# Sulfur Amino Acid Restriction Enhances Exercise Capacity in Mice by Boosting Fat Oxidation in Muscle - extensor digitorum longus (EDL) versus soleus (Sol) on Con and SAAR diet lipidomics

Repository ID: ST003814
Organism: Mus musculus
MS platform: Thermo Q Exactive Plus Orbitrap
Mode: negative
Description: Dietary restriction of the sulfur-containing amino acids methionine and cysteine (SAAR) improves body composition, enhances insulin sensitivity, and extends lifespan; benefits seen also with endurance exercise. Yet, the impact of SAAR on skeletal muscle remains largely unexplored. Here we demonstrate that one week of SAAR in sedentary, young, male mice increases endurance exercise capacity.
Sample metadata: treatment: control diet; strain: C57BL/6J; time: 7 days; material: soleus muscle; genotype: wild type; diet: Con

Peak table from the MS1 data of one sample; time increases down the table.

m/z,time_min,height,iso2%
557.297,6.62,3.8e5,-
829.403,6.62,3.6e5,-
569.239,6.62,3.5e5,-
403.235,6.62,3.4e5,-
474.244,6.62,3.3e5,-
659.308,6.64,1.4e6,51
681.370,6.64,1.3e6,-
628.283,6.64,1.0e6,-
519.245,6.64,8.7e5,-
755.407,6.64,8.5e5,-
747.320,6.64,8.0e5,-
445.245,6.64,7.1e5,-
879.398,6.64,7.1e5,-
515.286,6.64,6.8e5,-
449.240,6.64,6.8e5,-
507.282,6.64,6.6e5,-
495.281,6.64,6.3e5,-
633.313,6.64,5.8e5,-
587.306,6.64,5.6e5,-
421.245,6.64,4.9e5,-
717.350,6.64,4.5e5,-
529.302,6.64,4.4e5,-
793.423,6.64,4.3e5,-
687.361,6.64,4.1e5,-
399.203,6.64,4.1e5,-
809.380,6.64,4.1e5,-
293.140,6.64,4.0e5,-
687.301,6.64,3.3e5,-
827.428,6.66,1.4e6,28
554.246,6.66,1.1e6,-
511.232,6.66,1.0e6,-
901.465,6.66,9.9e5,-
737.397,6.66,9.7e5,-
697.327,6.66,9.5e5,-
663.360,6.66,9.3e5,-
715.332,6.66,9.1e5,-
663.323,6.66,8.9e5,-
265.181,6.66,8.6e5,-
509.216,6.66,8.2e5,-
589.286,6.66,8.0e5,-
